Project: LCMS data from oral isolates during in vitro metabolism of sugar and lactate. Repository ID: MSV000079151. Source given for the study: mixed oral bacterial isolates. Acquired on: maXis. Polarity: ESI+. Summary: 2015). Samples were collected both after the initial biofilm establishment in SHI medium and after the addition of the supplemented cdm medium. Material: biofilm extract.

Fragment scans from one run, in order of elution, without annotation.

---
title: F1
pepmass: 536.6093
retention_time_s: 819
mzs: [129.984, 216.923, 226.957, 242.244, 264.268, 298.347, 309.991, 336.912, 401.068, 465.278, 466.315, 492.542, 534.605, 536.607]
intensities: [13, 17, 13, 13, 14, 12, 13, 15, 14, 14, 13, 14, 15, 100]

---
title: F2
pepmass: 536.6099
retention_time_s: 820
mzs: [282.297, 284.280, 291.916, 389.255, 446.808, 466.309, 498.351, 501.467, 507.448, 521.515, 533.362, 534.442, 534.575, 536.611]
intensities: [15, 13, 14, 16, 12, 11, 12, 11, 12, 12, 11, 14, 12, 100]

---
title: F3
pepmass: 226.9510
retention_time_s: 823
mzs: [90.973, 97.100, 98.103, 111.101, 114.130, 143.959, 158.961, 166.153, 184.102, 184.206, 184.986, 199.121, 208.158, 225.208]
intensities: [62, 74, 47, 59, 55, 57, 100, 53, 65, 81, 67, 53, 67, 57]

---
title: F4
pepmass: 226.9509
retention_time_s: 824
mzs: [117.957, 118.964, 128.105, 130.063, 142.120, 142.160, 158.965, 183.096, 184.983, 211.124, 225.140, 225.205]
intensities: [31, 44, 32, 44, 28, 43, 100, 19, 30, 44, 45, 37]

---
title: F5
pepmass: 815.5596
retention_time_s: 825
mzs: [150.128, 184.070, 235.087, 264.264, 270.976, 336.928, 421.927, 447.974, 456.320, 669.885, 682.822, 796.669, 813.684, 815.556]
intensities: [100, 44, 15, 12, 11, 14, 11, 12, 15, 13, 12, 11, 12, 55]

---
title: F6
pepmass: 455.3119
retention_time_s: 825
mzs: [158.962, 171.003, 182.897, 184.886, 185.880, 190.898, 226.956, 260.956, 309.985, 387.228, 417.268, 452.520, 453.538, 455.313]
intensities: [6, 7, 6, 6, 5, 6, 6, 7, 7, 7, 8, 6, 5, 100]

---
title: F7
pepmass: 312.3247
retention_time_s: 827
mzs: [135.003, 150.128, 175.029, 175.956, 176.042, 242.111, 269.107, 273.174, 297.296, 299.148, 309.127, 310.140, 310.308, 312.325]
intensities: [5, 10, 12, 9, 7, 9, 9, 7, 4, 7, 8, 9, 13, 100]

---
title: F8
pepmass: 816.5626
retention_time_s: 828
mzs: [150.127, 184.073, 185.070, 186.075, 216.919, 226.951, 336.926, 477.367, 678.936, 792.316, 814.557, 814.703, 815.054, 816.559]
intensities: [100, 23, 14, 15, 13, 17, 13, 12, 13, 14, 17, 18, 17, 43]

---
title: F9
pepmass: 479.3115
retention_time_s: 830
mzs: [135.005, 216.924, 217.106, 221.037, 228.230, 251.087, 278.105, 312.319, 331.184, 340.944, 393.922, 410.897, 411.765, 479.317]
intensities: [10, 15, 9, 12, 11, 11, 9, 9, 17, 9, 11, 10, 11, 100]

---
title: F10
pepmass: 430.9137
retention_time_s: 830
mzs: [158.962, 178.983, 219.174, 226.950, 227.001, 227.956, 228.951, 290.045, 294.941, 298.027, 304.963, 391.371, 429.260, 429.320]
intensities: [37, 10, 11, 100, 8, 9, 20, 10, 12, 13, 9, 12, 9, 24]

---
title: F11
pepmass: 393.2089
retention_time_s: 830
mzs: [129.986, 149.023, 150.128, 158.965, 173.084, 226.948, 227.112, 251.175, 260.946, 375.255, 390.287, 391.285, 391.347, 393.209]
intensities: [9, 7, 9, 9, 7, 18, 14, 8, 7, 10, 10, 11, 10, 100]

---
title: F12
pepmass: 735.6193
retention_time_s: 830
mzs: [150.124, 158.960, 172.114, 173.123, 174.950, 184.074, 217.112, 226.952, 239.955, 732.715, 733.547, 733.596, 733.835, 735.611]
intensities: [65, 41, 40, 38, 39, 53, 41, 60, 41, 40, 47, 62, 41, 100]

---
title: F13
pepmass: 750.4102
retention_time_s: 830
mzs: [150.125, 173.086, 616.560, 709.379, 710.385, 711.384, 712.383, 713.402, 746.848, 747.578, 747.856, 747.892, 748.767, 748.851]
intensities: [23, 12, 28, 100, 43, 48, 31, 12, 13, 12, 22, 14, 12, 12]

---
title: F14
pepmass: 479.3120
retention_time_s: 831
mzs: [136.004, 189.011, 198.033, 228.225, 238.090, 251.156, 255.292, 256.261, 279.031, 280.099, 284.311, 309.981, 476.268, 479.310]
intensities: [18, 18, 14, 16, 13, 15, 15, 39, 16, 30, 15, 14, 14, 100]

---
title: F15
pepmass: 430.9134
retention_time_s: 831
mzs: [149.023, 158.962, 160.963, 226.951, 227.964, 236.986, 294.942, 295.945, 362.917, 365.139, 428.318, 429.206, 429.245, 429.309]
intensities: [10, 33, 10, 100, 13, 13, 11, 11, 11, 12, 21, 13, 12, 27]

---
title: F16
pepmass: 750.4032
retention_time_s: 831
mzs: [158.967, 216.929, 616.571, 696.347, 709.378, 710.382, 711.383, 712.385, 713.412, 746.845, 747.601, 747.846, 748.577, 748.846]
intensities: [9, 6, 7, 7, 100, 37, 53, 17, 6, 13, 6, 12, 6, 9]

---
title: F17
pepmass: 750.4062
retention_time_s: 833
mzs: [150.127, 247.057, 583.397, 616.561, 617.526, 637.273, 694.350, 709.127, 709.382, 710.381, 711.380, 712.379, 747.509, 747.853]
intensities: [7, 6, 5, 9, 5, 6, 8, 6, 100, 60, 67, 38, 5, 9]

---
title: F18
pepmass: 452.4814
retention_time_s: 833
mzs: [134.020, 158.158, 200.199, 214.249, 228.232, 229.234, 251.014, 256.265, 257.274, 258.031, 298.309, 413.268, 450.402, 452.483]
intensities: [6, 7, 6, 6, 23, 9, 7, 13, 6, 7, 6, 8, 6, 100]

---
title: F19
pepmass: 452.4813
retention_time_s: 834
mzs: [158.965, 160.114, 185.135, 216.929, 217.924, 228.233, 256.260, 270.280, 298.309, 312.323, 381.285, 413.273, 450.239, 452.482]
intensities: [8, 4, 3, 3, 4, 13, 4, 4, 3, 3, 3, 3, 4, 100]

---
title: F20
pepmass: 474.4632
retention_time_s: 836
mzs: [135.001, 173.079, 200.951, 226.947, 251.046, 270.975, 275.872, 336.932, 339.685, 457.409, 471.334, 472.260, 472.336, 474.462]
intensities: [7, 6, 23, 8, 6, 11, 6, 10, 7, 5, 10, 9, 17, 100]

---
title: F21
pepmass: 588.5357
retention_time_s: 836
mzs: [111.043, 137.116, 189.085, 284.288, 315.007, 354.887, 455.315, 571.395, 585.010, 585.479, 586.473, 586.514, 586.534, 588.540]
intensities: [13, 11, 11, 12, 16, 11, 11, 12, 11, 15, 18, 11, 14, 100]

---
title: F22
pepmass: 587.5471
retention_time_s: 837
mzs: [134.998, 136.111, 158.961, 224.051, 226.953, 270.978, 310.300, 522.966, 547.036, 584.519, 585.279, 585.363, 585.475, 587.547]
intensities: [6, 7, 7, 8, 8, 7, 6, 7, 10, 7, 9, 8, 33, 100]

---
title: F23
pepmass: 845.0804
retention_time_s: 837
mzs: [135.003, 150.128, 173.115, 226.958, 294.933, 336.919, 354.883, 469.325, 547.865, 637.862, 737.508, 821.419, 843.521, 845.084]
intensities: [30, 67, 30, 41, 29, 30, 29, 31, 29, 27, 33, 28, 30, 100]

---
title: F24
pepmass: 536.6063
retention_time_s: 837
mzs: [109.101, 257.265, 264.270, 282.311, 284.292, 285.306, 322.370, 362.395, 401.001, 469.329, 470.332, 492.545, 518.574, 536.613]
intensities: [10, 9, 10, 9, 16, 9, 9, 10, 9, 100, 30, 17, 15, 67]

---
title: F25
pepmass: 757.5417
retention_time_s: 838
mzs: [150.129, 164.010, 168.003, 226.948, 624.847, 688.626, 695.358, 712.381, 713.388, 714.376, 755.542, 755.633, 755.720, 757.544]
intensities: [14, 4, 4, 6, 4, 6, 4, 14, 13, 4, 5, 4, 5, 100]

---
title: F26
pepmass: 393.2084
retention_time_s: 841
mzs: [109.097, 158.968, 184.069, 226.944, 227.950, 242.158, 243.948, 325.221, 349.140, 391.213, 391.257, 393.213]
intensities: [13, 13, 10, 8, 5, 9, 9, 7, 9, 9, 6, 100]

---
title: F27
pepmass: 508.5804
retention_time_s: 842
mzs: [106.956, 124.107, 189.022, 329.170, 381.340, 469.329, 470.331, 471.333, 508.581]
intensities: [2, 2, 3, 2, 4, 72, 14, 8, 100]

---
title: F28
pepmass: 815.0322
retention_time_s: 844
mzs: [135.105, 136.113, 150.128, 156.055, 164.171, 216.923, 226.949, 238.939, 295.152, 362.213, 492.556, 554.471, 775.562, 815.035]
intensities: [11, 12, 100, 11, 10, 13, 17, 10, 14, 12, 16, 15, 15, 29]

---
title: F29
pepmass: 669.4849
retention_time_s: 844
mzs: [123.113, 150.130, 158.964, 167.990, 174.974, 384.390, 469.930, 511.364, 662.796, 666.605, 666.722, 667.464, 667.583, 669.488]
intensities: [8, 8, 14, 8, 8, 8, 7, 10, 8, 8, 7, 11, 10, 100]

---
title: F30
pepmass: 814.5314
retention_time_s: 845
mzs: [135.104, 150.127, 151.129, 184.075, 226.956, 231.101, 369.346, 492.551, 556.869, 677.951, 775.561, 776.556, 812.590, 814.537]
intensities: [12, 96, 17, 12, 12, 11, 13, 17, 11, 13, 12, 16, 16, 100]

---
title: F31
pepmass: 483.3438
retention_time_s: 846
mzs: [94.074, 279.001, 358.958, 393.231, 400.985, 437.488, 478.769, 480.255, 480.504, 480.554, 481.341, 481.499, 481.550, 483.343]
intensities: [6, 7, 7, 7, 6, 6, 6, 6, 6, 23, 6, 6, 27, 100]

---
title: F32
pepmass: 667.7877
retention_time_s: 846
mzs: [150.128, 226.948, 227.952, 311.292, 362.931, 389.440, 430.911, 469.334, 491.935, 632.429, 664.584, 665.671, 665.714, 667.790]
intensities: [92, 100, 50, 53, 88, 50, 89, 73, 53, 51, 50, 62, 57, 51]

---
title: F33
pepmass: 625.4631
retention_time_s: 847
mzs: [136.111, 158.965, 216.922, 217.104, 218.921, 415.962, 422.887, 587.526, 622.037, 622.503, 623.029, 623.522, 623.637, 625.464]
intensities: [11, 19, 12, 18, 12, 11, 11, 11, 45, 12, 17, 13, 14, 100]

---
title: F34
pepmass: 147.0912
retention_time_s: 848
mzs: [103.954, 105.953, 120.080, 121.965, 122.059, 122.096, 123.964, 131.963, 132.068, 133.962, 134.096, 135.104, 136.108, 147.090]
intensities: [13, 13, 11, 16, 4, 3, 13, 10, 9, 5, 32, 100, 6, 11]

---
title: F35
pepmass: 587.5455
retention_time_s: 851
mzs: [216.925, 244.979, 254.273, 380.999, 384.035, 540.867, 544.547, 549.319, 584.423, 584.774, 584.832, 585.458, 585.920, 587.548]
intensities: [16, 16, 16, 14, 14, 14, 31, 18, 19, 14, 16, 19, 16, 100]

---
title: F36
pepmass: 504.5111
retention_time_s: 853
mzs: [133.065, 158.957, 184.887, 203.061, 226.950, 243.948, 265.959, 325.889, 369.024, 437.180, 500.986, 501.349, 502.535, 504.516]
intensities: [13, 11, 12, 12, 22, 13, 11, 11, 13, 11, 11, 20, 13, 100]

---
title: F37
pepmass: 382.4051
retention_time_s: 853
mzs: [150.131, 158.151, 175.952, 194.004, 243.941, 315.003, 326.086, 341.333, 342.213, 343.134, 343.226, 367.329, 380.354, 382.405]
intensities: [11, 10, 10, 9, 9, 9, 10, 10, 13, 9, 12, 10, 10, 100]

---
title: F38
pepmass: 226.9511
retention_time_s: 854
mzs: [90.975, 111.118, 112.121, 129.148, 146.097, 158.965, 159.967, 184.112, 184.202, 185.208, 196.094, 197.110, 199.124, 209.107]
intensities: [77, 55, 69, 57, 60, 100, 54, 43, 63, 58, 46, 73, 42, 61]

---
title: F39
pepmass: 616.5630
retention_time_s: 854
mzs: [115.061, 217.096, 226.971, 243.948, 341.216, 375.926, 381.298, 480.359, 545.425, 559.529, 613.523, 614.428, 614.746, 616.567]
intensities: [11, 20, 17, 13, 12, 13, 11, 13, 13, 11, 19, 13, 14, 100]

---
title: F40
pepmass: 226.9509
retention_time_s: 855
mzs: [98.964, 110.105, 140.046, 153.046, 158.965, 169.150, 184.204, 186.111, 196.106, 197.107, 204.024, 208.170, 225.181, 225.205]
intensities: [65, 49, 50, 52, 62, 52, 90, 57, 63, 47, 44, 48, 52, 100]

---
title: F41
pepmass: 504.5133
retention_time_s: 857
mzs: [129.984, 132.987, 184.890, 243.119, 256.298, 265.956, 360.230, 371.168, 437.342, 501.353, 501.449, 501.515, 502.499, 504.513]
intensities: [24, 19, 32, 18, 22, 24, 18, 26, 21, 29, 18, 41, 20, 100]

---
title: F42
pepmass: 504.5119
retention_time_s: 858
mzs: [135.004, 192.104, 226.948, 231.006, 252.875, 256.296, 268.294, 321.859, 501.379, 501.429, 501.524, 502.350, 502.506, 504.514]
intensities: [24, 29, 25, 28, 24, 28, 29, 30, 51, 28, 44, 35, 27, 100]

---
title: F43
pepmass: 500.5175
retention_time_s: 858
mzs: [158.961, 226.951, 227.958, 296.130, 318.861, 362.926, 430.213, 433.000, 467.806, 496.574, 497.351, 497.559, 498.568, 500.516]
intensities: [9, 100, 9, 12, 10, 25, 10, 9, 14, 11, 14, 11, 10, 28]

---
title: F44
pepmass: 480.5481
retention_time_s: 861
mzs: [150.123, 169.987, 217.090, 226.956, 261.130, 344.244, 347.980, 452.400, 464.965, 477.337, 477.372, 478.241, 478.483, 480.550]
intensities: [7, 6, 6, 6, 6, 7, 6, 6, 6, 6, 6, 6, 6, 100]

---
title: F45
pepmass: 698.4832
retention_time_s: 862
mzs: [136.113, 158.962, 164.145, 173.073, 206.107, 235.169, 270.970, 461.897, 504.226, 504.995, 566.889, 568.448, 696.429, 698.490]
intensities: [23, 20, 20, 20, 20, 23, 20, 20, 21, 20, 20, 21, 25, 100]

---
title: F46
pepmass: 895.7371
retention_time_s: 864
mzs: [150.123, 183.080, 216.922, 226.951, 320.229, 498.904, 615.492, 616.430, 617.508, 656.442, 692.825, 827.665, 893.712, 895.731]
intensities: [24, 33, 32, 51, 43, 25, 31, 25, 26, 23, 26, 25, 37, 100]

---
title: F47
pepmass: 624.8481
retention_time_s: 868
mzs: [150.125, 158.960, 216.927, 226.948, 244.975, 247.928, 341.356, 362.930, 393.973, 407.351, 420.892, 540.010, 622.026, 622.632]
intensities: [11, 16, 11, 22, 14, 11, 12, 16, 16, 12, 14, 32, 100, 12]

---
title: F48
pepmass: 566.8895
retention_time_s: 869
mzs: [95.083, 129.968, 158.965, 226.255, 226.950, 265.966, 294.937, 362.925, 363.927, 430.914, 432.913, 546.859, 555.010, 564.636]
intensities: [15, 12, 46, 11, 100, 10, 29, 43, 19, 17, 11, 11, 12, 15]

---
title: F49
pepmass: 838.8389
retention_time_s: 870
mzs: [150.128, 158.964, 226.950, 294.942, 362.922, 394.903, 430.914, 498.897, 566.893, 634.880, 702.857, 761.810, 773.497, 838.832]
intensities: [41, 21, 100, 21, 18, 10, 23, 12, 17, 19, 22, 10, 9, 12]

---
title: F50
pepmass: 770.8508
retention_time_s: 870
mzs: [136.108, 150.128, 151.130, 152.135, 158.965, 226.952, 360.881, 362.927, 366.917, 430.918, 438.951, 498.902, 524.865, 566.896]
intensities: [12, 100, 20, 13, 22, 90, 16, 26, 13, 37, 12, 48, 13, 19]

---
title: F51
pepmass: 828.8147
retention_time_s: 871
mzs: [133.985, 134.091, 148.935, 150.128, 226.952, 249.107, 294.950, 341.301, 352.914, 505.894, 556.862, 558.855, 624.843, 760.829]
intensities: [17, 16, 15, 100, 51, 16, 16, 20, 27, 17, 26, 21, 25, 16]

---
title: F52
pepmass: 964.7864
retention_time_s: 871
mzs: [158.964, 216.923, 218.915, 226.949, 362.932, 430.917, 455.181, 505.178, 556.892, 692.843, 742.434, 760.830, 860.851, 961.640]
intensities: [21, 30, 34, 100, 39, 21, 23, 22, 21, 31, 21, 27, 23, 21]
